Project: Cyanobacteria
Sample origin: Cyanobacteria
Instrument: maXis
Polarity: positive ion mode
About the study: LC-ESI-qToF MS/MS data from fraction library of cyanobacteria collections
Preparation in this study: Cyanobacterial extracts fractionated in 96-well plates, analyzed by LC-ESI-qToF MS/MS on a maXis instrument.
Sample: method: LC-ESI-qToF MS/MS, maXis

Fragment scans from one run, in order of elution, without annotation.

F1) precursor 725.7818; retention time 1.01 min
abundant [above 25% of base peak]	226.9513 / 243.1931 / 305.1693 / 362.9332 / 430.9167 / 469.2756 / 497.3106 / 546.5761 / 588.4932 / 608.8734 / 627.7791 / 685.4347 / 686.4264 / 710.6011

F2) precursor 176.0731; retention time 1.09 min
abundant [above 25% of base peak]	97.9940 / 101.0020 / 106.9989 / 116.0034 / 136.9993 / 146.0048
less abundant [5-25%]	98.9921 / 108.9973 / 118.0000 / 125.0072 / 137.9996 / 138.9970 / 147.0033 / 152.9883

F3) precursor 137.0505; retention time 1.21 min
abundant [above 25% of base peak]	97.9931 / 106.9985 / 116.0040
less abundant [5-25%]	90.9821 / 99.9861 / 100.0140 / 114.9852 / 117.0021 / 123.9841 / 124.0218 / 125.0107 / 126.0935 / 134.9477 / 134.9814

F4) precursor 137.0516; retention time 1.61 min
abundant [above 25% of base peak]	106.9977 / 116.0039
less abundant [5-25%]	72.1000 / 90.9798 / 97.9926 / 105.9803 / 107.9994 / 112.0568 / 115.0359 / 116.9367 / 119.9947 / 125.0067 / 126.0057 / 134.9793

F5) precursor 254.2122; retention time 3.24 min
abundant [above 25% of base peak]	49.9544 / 101.9476 / 150.9787 / 174.0820 / 177.1302 / 196.0614 / 203.1087 / 214.1181 / 215.9711 / 217.1687 / 224.0817 / 225.0269 / 232.9549 / 252.1282

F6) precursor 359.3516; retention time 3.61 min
abundant [above 25% of base peak]	357.2017
less abundant [5-25%]	181.1034 / 189.0262 / 220.9353 / 235.9039 / 247.1473 / 263.8918 / 265.1863 / 299.0993 / 307.8344 / 326.7526 / 355.1031 / 355.3694 / 357.1508

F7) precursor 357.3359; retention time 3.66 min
abundant [above 25% of base peak]	176.1171 / 219.0981 / 244.1064 / 257.9698 / 259.9658 / 269.1899 / 288.9188 / 299.1555 / 308.1413 / 313.2198 / 316.1779 / 317.1942 / 332.8955 / 355.1848

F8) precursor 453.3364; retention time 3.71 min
abundant [above 25% of base peak]	216.0933 / 232.9269 / 237.0386 / 314.3757 / 314.9334 / 339.1846 / 346.8231 / 351.0605 / 395.9059 / 418.2539 / 433.1818 / 450.1082 / 451.0501 / 451.2065

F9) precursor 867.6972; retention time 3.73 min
abundant [above 25% of base peak]	453.1651
less abundant [5-25%]	95.0890 / 221.1212 / 264.2113 / 362.9180 / 371.2135 / 430.9107 / 437.1903 / 451.1009 / 454.1681 / 455.1651 / 591.1435 / 746.7302 / 821.0568

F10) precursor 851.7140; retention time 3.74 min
abundant [above 25% of base peak]	437.1925 / 438.1951
less abundant [5-25%]	321.1797 / 372.0505 / 439.1969
low abundance [below 5%]	183.0689 / 238.8224 / 379.1229 / 436.8053 / 438.9413 / 516.1622 / 583.8618 / 773.9066 / 808.1042

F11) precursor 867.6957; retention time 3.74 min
abundant [above 25% of base peak]	453.1662
less abundant [5-25%]	437.1902 / 453.2334 / 454.1705 / 455.1627 / 456.1577
low abundance [below 5%]	125.0031 / 204.8079 / 237.1280 / 360.7007 / 371.1874 / 516.9084 / 572.6508 / 677.8824

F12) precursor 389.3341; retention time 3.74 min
abundant [above 25% of base peak]	119.0424 / 123.0795 / 129.0646 / 135.0438 / 137.0584 / 149.0217 / 166.0565 / 191.0654 / 192.0668 / 198.0780 / 205.0984 / 245.1104 / 339.1844 / 387.2121

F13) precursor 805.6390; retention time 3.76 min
abundant [above 25% of base peak]	391.1367 / 437.1939
less abundant [5-25%]	392.1353 / 438.1978 / 439.1961
low abundance [below 5%]	222.2389 / 261.0489 / 277.0831 / 296.1308 / 338.3207 / 386.0515 / 390.1401 / 695.0724 / 750.3480

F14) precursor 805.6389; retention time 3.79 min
abundant [above 25% of base peak]	437.1927 / 438.1959
less abundant [5-25%]	391.1374 / 392.1335 / 439.2007
low abundance [below 5%]	245.1028 / 393.1477 / 395.2028 / 419.9336 / 437.8546 / 444.8188 / 453.1537 / 719.9847 / 749.9008

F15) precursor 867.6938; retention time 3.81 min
abundant [above 25% of base peak]	453.1670 / 454.1707
less abundant [5-25%]	455.1676
low abundance [below 5%]	60.0667 / 318.3550 / 437.1892 / 438.1947 / 453.0826 / 453.8580 / 456.1713 / 457.1736 / 610.9905 / 793.9756 / 796.3323

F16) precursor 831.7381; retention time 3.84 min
abundant [above 25% of base peak]	437.1933 / 438.1973
less abundant [5-25%]	189.0160 / 223.0737 / 259.1207 / 338.1164 / 339.1880 / 416.2078 / 418.2296 / 419.1398 / 439.1965 / 586.0153 / 601.7701 / 743.1392

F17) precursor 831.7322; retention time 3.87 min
abundant [above 25% of base peak]	437.1932 / 438.1944
less abundant [5-25%]	226.9483 / 374.2625 / 422.2585 / 439.1988 / 439.2812 / 441.2227 / 453.1899 / 454.1757 / 456.8530 / 563.2972 / 665.3086 / 707.9975

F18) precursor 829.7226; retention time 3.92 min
abundant [above 25% of base peak]	437.1938 / 438.1972
less abundant [5-25%]	158.9598 / 293.1051 / 359.2105 / 411.2701 / 415.2299 / 418.2361 / 439.2041 / 452.4655 / 453.1681 / 496.2296 / 554.7390 / 764.7866

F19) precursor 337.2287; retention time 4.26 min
abundant [above 25% of base peak]	145.1102 / 168.1115 / 171.1098 / 184.0503 / 187.1144 / 219.1438 / 257.1857 / 266.9619 / 273.9286 / 285.1229 / 290.1613 / 318.7916 / 335.2141 / 337.2327

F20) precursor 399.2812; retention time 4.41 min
abundant [above 25% of base peak]	340.1184 / 367.1077
less abundant [5-25%]	279.0929 / 280.0987 / 281.1012 / 296.1295 / 307.0828 / 308.0948 / 323.1174 / 335.0817 / 339.1124 / 341.1230 / 355.1446 / 368.1106

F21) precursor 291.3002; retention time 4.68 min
abundant [above 25% of base peak]	94.0674 / 123.0750 / 140.1412 / 160.1285 / 161.1353 / 169.0956 / 210.9847 / 220.9338 / 233.1565 / 238.1125 / 249.1832 / 269.0399 / 273.2211 / 289.1743

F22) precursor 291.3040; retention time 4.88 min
abundant [above 25% of base peak]	151.1112 / 209.1529 / 211.0592 / 229.0701 / 275.1988
less abundant [5-25%]	121.1011 / 159.1129 / 179.1416 / 181.1232 / 185.1299 / 187.1116 / 235.1686 / 239.1771 / 265.2098

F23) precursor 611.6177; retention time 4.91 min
abundant [above 25% of base peak]	211.0624 / 229.0740 / 241.0729 / 247.0830 / 307.1571 / 325.1673 / 326.1695 / 343.1784 / 383.1759
less abundant [5-25%]	212.0688 / 230.0794 / 248.0836 / 308.1546 / 344.1826

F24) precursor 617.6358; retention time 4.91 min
abundant [above 25% of base peak]	309.2048 / 331.1840 / 333.2023
less abundant [5-25%]	103.9831 / 207.0972 / 217.0782 / 229.0809 / 246.1577 / 310.1992 / 313.1756 / 314.1791 / 332.1897 / 334.2042 / 335.1861

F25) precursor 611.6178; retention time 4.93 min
abundant [above 25% of base peak]	211.0637 / 229.0743 / 247.0835 / 307.1581 / 325.1684 / 343.1780 / 383.1723
less abundant [5-25%]	230.0788 / 308.1552 / 313.1689 / 326.1696 / 341.1666 / 344.1863 / 479.2677

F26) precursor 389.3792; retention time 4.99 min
abundant [above 25% of base peak]	207.0983 / 309.2018 / 310.2052
less abundant [5-25%]	208.0986 / 260.1373 / 291.1898 / 369.1764 / 371.2197
low abundance [below 5%]	205.0888 / 229.0867 / 261.1385 / 271.1657 / 301.1348 / 344.3043

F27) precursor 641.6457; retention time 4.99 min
abundant [above 25% of base peak]	229.0795 / 331.1856 / 333.2000 / 355.1846
less abundant [5-25%]	163.1109 / 230.0834 / 287.1608 / 332.1879 / 334.2012 / 336.1965 / 349.1851 / 356.1872 / 357.1405 / 371.1316

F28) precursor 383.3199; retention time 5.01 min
abundant [above 25% of base peak]	207.0992 / 309.2033
less abundant [5-25%]	111.9045 / 144.1045 / 145.1013 / 211.0588 / 229.0734 / 229.1322 / 252.2413 / 258.1185 / 264.2122 / 291.1926 / 339.1623 / 340.1295

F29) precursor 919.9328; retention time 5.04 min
abundant [above 25% of base peak]	211.0623 / 229.0739 / 251.0960 / 269.1029 / 291.1208 / 307.1591 / 325.1682 / 331.1620 / 349.1642 / 405.1535 / 633.3628 / 634.3660 / 635.3803 / 639.3740

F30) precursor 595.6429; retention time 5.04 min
abundant [above 25% of base peak]	207.0979 / 309.2031
less abundant [5-25%]	208.1009 / 310.2052
low abundance [below 5%]	149.0950 / 211.0657 / 221.1102 / 291.1884 / 307.1575 / 311.2097 / 313.1714 / 343.1713 / 383.1625 / 593.3557
